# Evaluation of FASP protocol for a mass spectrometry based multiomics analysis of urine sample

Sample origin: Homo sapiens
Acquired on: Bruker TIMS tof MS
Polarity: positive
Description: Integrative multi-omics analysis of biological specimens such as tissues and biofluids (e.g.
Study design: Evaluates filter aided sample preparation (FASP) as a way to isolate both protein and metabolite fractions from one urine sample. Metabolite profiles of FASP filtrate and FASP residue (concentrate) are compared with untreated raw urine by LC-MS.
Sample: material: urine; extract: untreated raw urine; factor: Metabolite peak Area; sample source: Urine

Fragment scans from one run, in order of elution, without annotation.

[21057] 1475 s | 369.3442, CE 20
42.9639 10
45.0331 49
59.9332 10
61.0395 63
150.1508 10
152.0558 10
161.1262 49
176.0648 10
203.1767 75
208.0336 10
212.9567 55
227.1230 100
233.9481 10
263.9663 10
279.3473 10
328.0633 10
328.3030 38

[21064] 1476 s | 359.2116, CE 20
58.0177 16
61.0381 100
74.0096 16
74.8897 16
89.0049 16
90.0368 16
103.9980 16
109.1378 16
125.8646 16
132.1046 16
140.9908 16
151.1540 16
159.0118 84
165.0896 87
166.9244 62
188.8730 53
216.8533 71
254.8681 71
256.2454 16
298.8366 16
300.8452 16
321.9036 16
359.2096 69

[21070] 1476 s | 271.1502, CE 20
41.0406 77
55.9334 100
141.9526 33
167.0010 23
185.0569 21
192.9717 67
219.7837 21
230.0412 21
254.2470 86

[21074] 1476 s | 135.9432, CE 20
44.8299 100
49.5179 100
53.4232 100
100.5899 100

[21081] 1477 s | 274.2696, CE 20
42.0366 77
50.0480 13
51.9991 13
55.0051 13
57.0686 60
70.0627 19
107.1405 13
116.0346 13
129.0050 13
143.9908 13
174.9840 49
183.9382 47
189.1675 13
201.0493 64
217.2744 13
222.1949 13
267.0447 13
274.2694 100

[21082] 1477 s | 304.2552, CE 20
40.9664 39
57.9926 39
138.1111 39
157.0145 39
176.1190 39
186.8207 39
200.8660 100
227.9027 91
241.1767 39
286.3041 39
291.7953 39

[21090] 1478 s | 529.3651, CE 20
57.0663 100
85.0958 86
116.8487 13
158.0877 13
162.9103 13
165.0876 53
256.8093 13
266.9163 13
335.2559 49
372.7947 13
372.8584 13
403.2318 51
403.9105 13
429.8853 51
435.0367 16
440.4493 13
460.2742 13
475.5046 13
510.6794 13

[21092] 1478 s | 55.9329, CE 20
42.1539 3
54.1147 3
55.9337 100

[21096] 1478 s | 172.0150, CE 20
73.0406 100
81.0618 100
106.0209 100
114.0605 100
134.9523 100
138.9398 100
157.8625 100

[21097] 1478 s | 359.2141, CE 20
54.9480 11
57.0011 12
57.0690 44
81.0165 11
95.0686 11
193.9882 11
256.2530 11
265.0271 11
301.0682 46
315.3444 11
359.2121 100

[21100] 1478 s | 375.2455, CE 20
59.0472 8
197.8757 8
212.2441 2
217.1771 2
223.8685 2
234.8914 2
236.8467 2
256.8093 2
267.8677 11
270.9115 9
281.9118 2
316.1122 9
321.0863 2
331.8290 5
332.0838 2
345.2028 2
375.2442 100

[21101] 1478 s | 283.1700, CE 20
43.0524 9
45.0326 100
46.0642 23
61.0385 12
166.1258 15
167.1403 15
211.9985 11
232.8505 5

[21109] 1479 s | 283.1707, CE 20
41.0256 18
41.0376 58
45.0325 100
50.1570 6
57.0830 6
73.0282 44
74.0900 9
101.9473 21
136.0480 25
149.1283 23
159.3987 6
239.1432 27

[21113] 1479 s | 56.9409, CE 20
41.4305 100
55.0063 100

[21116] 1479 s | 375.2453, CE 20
52.9993 6
100.9433 1
119.1330 1
146.8222 1
168.9738 6
180.1466 1
218.0907 1
233.0019 1
250.1894 3
258.1965 1
260.8680 7
264.7585 1
276.3136 1
283.0318 1
289.2904 1
307.3408 1
311.1606 1
331.8549 4
375.2444 100

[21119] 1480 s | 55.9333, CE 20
42.6924 8
44.0587 8
48.0426 8
55.9339 100

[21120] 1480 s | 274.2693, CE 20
40.0392 17
44.0495 89
64.0083 17
72.0874 61
80.0658 17
122.9614 17
216.9085 17
228.0954 17
254.7180 17
274.2655 100

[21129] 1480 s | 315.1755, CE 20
49.9790 19
78.0993 19
123.9656 19
158.8988 60
184.9387 81
220.0261 19
232.8928 53
256.2454 19
271.0194 100
292.2332 19
308.1294 19

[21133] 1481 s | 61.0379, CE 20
53.7085 100
58.7708 100

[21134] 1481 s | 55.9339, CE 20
42.1029 11
43.4671 11
55.9332 100

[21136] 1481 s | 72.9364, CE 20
46.5638 25
55.9345 100
58.1040 25
61.4121 25

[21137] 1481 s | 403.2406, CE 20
68.0876 19
71.9299 19
98.0617 19
111.9936 19
216.0714 19
237.2072 19
247.2878 19
284.8854 50
287.9388 100
302.1552 19
356.8162 19
396.9316 19
403.2349 83

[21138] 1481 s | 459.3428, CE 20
41.9664 16
83.8937 16
85.0984 100
132.0903 77
177.9929 16
204.0169 26
279.2151 58
284.7744 16
314.9515 72
337.9749 65
339.0629 16
346.2368 74
365.0634 16
375.0407 16
385.0969 16
430.9420 16
436.1060 16
439.2693 16
442.3149 67
448.7144 16

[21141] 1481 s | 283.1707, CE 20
41.0386 15
41.9155 4
43.0530 33
44.0127 24
45.0329 100
45.0389 37
46.6582 4
54.9690 4
55.0541 25
56.0566 17
57.0693 39
58.0645 20
58.1939 4
60.2451 4
74.9332 4
95.0942 13
118.9414 17
142.1208 13

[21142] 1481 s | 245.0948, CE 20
41.9582 17
46.9335 17
57.9856 50
62.0542 17
71.0844 100
81.8790 17
85.9329 17
138.1850 17
150.9608 17
185.9001 54
186.1210 17
200.0436 70
225.2464 17

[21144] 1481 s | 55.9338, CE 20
48.0426 6
55.9333 100

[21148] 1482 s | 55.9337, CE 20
43.1021 10
51.7727 10
55.9326 100

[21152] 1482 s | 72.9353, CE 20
45.7672 100
50.3865 100
50.4066 100
58.6841 100
61.5008 100

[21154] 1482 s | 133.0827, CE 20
55.9335 100
61.9354 17
69.9075 17
80.9373 17
123.1149 17

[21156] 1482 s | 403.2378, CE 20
57.0283 26
59.0472 97
97.0000 26
103.9563 26
134.0155 26
200.0415 26
200.1305 26
231.1104 26
235.0456 26
260.9973 26
275.3008 26
288.3342 26
300.3274 26
303.0027 26
309.8091 26
312.2894 100
369.9506 26

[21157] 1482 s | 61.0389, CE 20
57.7344 100

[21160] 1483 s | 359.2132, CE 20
81.0661 22
156.8531 13
160.0085 96
166.0710 13
172.0710 13
177.9115 52
227.9455 42
234.0948 13
266.0849 13
305.0471 13
309.0349 13
331.2595 13
331.7173 13
355.3925 13
359.2126 100

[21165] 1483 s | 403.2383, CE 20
78.0438 12
124.9970 62
165.0840 12
184.8987 12
212.0444 57
235.9408 29
282.8864 12
334.9082 12
355.6918 12
403.2412 100

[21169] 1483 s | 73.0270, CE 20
52.8206 16
55.9336 100
59.3506 16
60.3415 16
62.1732 16
62.2351 16
63.0487 16
67.7017 16

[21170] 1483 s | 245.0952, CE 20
55.9346 48
58.0620 21
61.0409 100
63.0587 21
190.7901 21
199.8460 21

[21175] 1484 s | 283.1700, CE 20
43.1620 16
45.0330 60
45.4206 16
58.1258 36
59.0096 16
59.4572 16
63.3373 16
66.3250 16
81.2912 16
83.0834 71
98.8446 16
109.7989 16
114.9465 75
121.1032 100
135.9362 65
183.2758 18
209.1891 71

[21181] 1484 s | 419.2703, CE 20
47.0714 8
112.1533 8
136.0467 34
142.0997 8
144.9164 8
154.8712 8
211.0733 8
219.2225 8
249.7506 8
271.7137 8
291.1755 8
295.3555 8
358.0013 41
379.1549 8
404.4572 8
416.7054 8
419.2736 100

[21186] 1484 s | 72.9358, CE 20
45.0321 100
53.3405 17
55.9522 17
60.5701 17
62.3195 17
63.4875 17
63.5990 17

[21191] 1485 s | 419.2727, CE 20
46.9152 11
89.9891 11
92.9837 11
99.0838 11
136.0444 58
152.9253 11
163.8102 11
194.9526 11
303.7582 11
312.3122 11
330.9103 74
353.4041 11
354.9186 11
383.1255 11
396.1054 11
405.4946 11
407.9290 11
419.2710 100

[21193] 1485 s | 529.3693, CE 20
45.0316 100
55.0319 10
80.9471 32
147.0773 44
217.1261 10
229.9840 10
253.1419 42
277.8362 10
281.0521 10
322.1687 10
327.6990 10
328.3879 10
353.2234 33
357.9571 10
366.3556 48
430.9746 10
452.0031 10
490.3144 10
